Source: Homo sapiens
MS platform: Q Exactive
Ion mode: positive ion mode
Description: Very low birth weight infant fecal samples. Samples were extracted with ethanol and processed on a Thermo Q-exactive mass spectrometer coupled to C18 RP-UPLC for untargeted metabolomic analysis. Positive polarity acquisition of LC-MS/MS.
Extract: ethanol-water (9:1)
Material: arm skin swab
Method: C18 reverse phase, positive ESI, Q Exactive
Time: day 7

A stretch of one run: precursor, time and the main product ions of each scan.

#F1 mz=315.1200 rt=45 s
strong (>30%): 149.060
medium (5-30%): 105.034 150.063

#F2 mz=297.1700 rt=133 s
strong (>30%): 297.167 99.044 153.091 123.080
medium (5-30%): 109.065 95.049 81.070 71.049 95.086 107.086 107.049 111.080 261.149 135.081 93.070 279.163 125.096 133.065 125.060 237.091 97.065 69.034

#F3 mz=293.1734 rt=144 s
strong (>30%): 293.173 99.044 127.112 123.080 147.117 95.086 107.086 109.065 119.086 133.101 149.096 125.096 81.070 135.117 109.101 71.049 125.060 155.107 93.070 165.091 121.101
medium (5-30%): 83.049

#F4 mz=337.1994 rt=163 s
strong (>30%): 337.198
medium (5-30%): 125.096 99.044 143.107 123.080 107.086 109.065 95.086
weak (<5%): 319.189 165.091 149.096 93.070 151.075 71.049 119.085 85.065 95.049 301.178 81.070 153.091 135.080 111.081

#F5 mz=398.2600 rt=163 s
strong (>30%): 99.044 123.081 153.091 109.065 213.112 125.096 95.085 107.086 127.075 183.102 195.102 141.091 59.050 111.081 165.091 93.070 95.049 127.112 85.065 209.117 155.107 149.096

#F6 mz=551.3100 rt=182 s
strong (>30%): 125.096 335.183 227.127 435.235 95.049 184.074 107.085 309.167 175.111 251.125 89.060 104.107 123.042 81.070 95.085 265.141 111.080 207.100 165.091 133.101 191.106 93.070

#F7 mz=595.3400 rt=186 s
strong (>30%): 217.123 379.210 157.101 125.096 107.086 83.049 123.080 199.111 95.049 83.086 171.117 97.101 109.065 93.070 59.050 111.081 151.075 165.090 189.112 81.070 193.121 141.091

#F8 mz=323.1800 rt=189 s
strong (>30%): 323.183 153.091
medium (5-30%): 109.065 125.096 107.086 81.070 95.086 123.080 305.174 99.044 93.070 95.049 137.096 165.091 135.080 71.050 99.080 119.086 167.107 149.096 111.081 287.163

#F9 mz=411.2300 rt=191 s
strong (>30%): 411.235 99.044 127.112 125.096
medium (5-30%): 167.107 107.086 123.080 85.065 121.101 95.086 155.107 109.101 149.096 109.065 93.070 83.049 71.049 81.070 127.075 95.049 240.159 133.101

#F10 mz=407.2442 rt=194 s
strong (>30%): 407.243
medium (5-30%): 109.101 125.096 95.086 107.086 81.070 99.044 155.107 149.096 371.247 251.125 135.081 99.080 109.065 173.118 67.055 111.081 123.080
weak (<5%): 121.101 97.065 93.070 367.180

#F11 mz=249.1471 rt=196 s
strong (>30%): 249.146
medium (5-30%): 121.065 81.070 189.092 121.101 125.097 93.070 95.086 231.138 119.086 161.096 124.087 135.081 107.086 109.101 133.101 105.070 189.128 147.117 67.055 109.065 85.065

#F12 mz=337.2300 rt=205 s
strong (>30%): 319.226 149.060 107.085 99.080 95.085 81.070 123.080 109.101 125.096 83.086 93.070 111.080 109.065 99.044 71.086 155.107 147.117 121.101 133.101 127.112 85.065 319.189

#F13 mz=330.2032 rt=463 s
strong (>30%): 266.873 284.883 207.124 226.877 244.889 124.087
medium (5-30%): 165.114 264.873 204.873 208.883 282.884 166.098 57.935 182.889 222.883 265.875 289.889 148.087 236.878 199.891 248.862 283.885

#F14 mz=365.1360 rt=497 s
strong (>30%): 365.136
medium (5-30%): 90.977
weak (<5%): 224.070 166.823 64.923 84.081 53.942
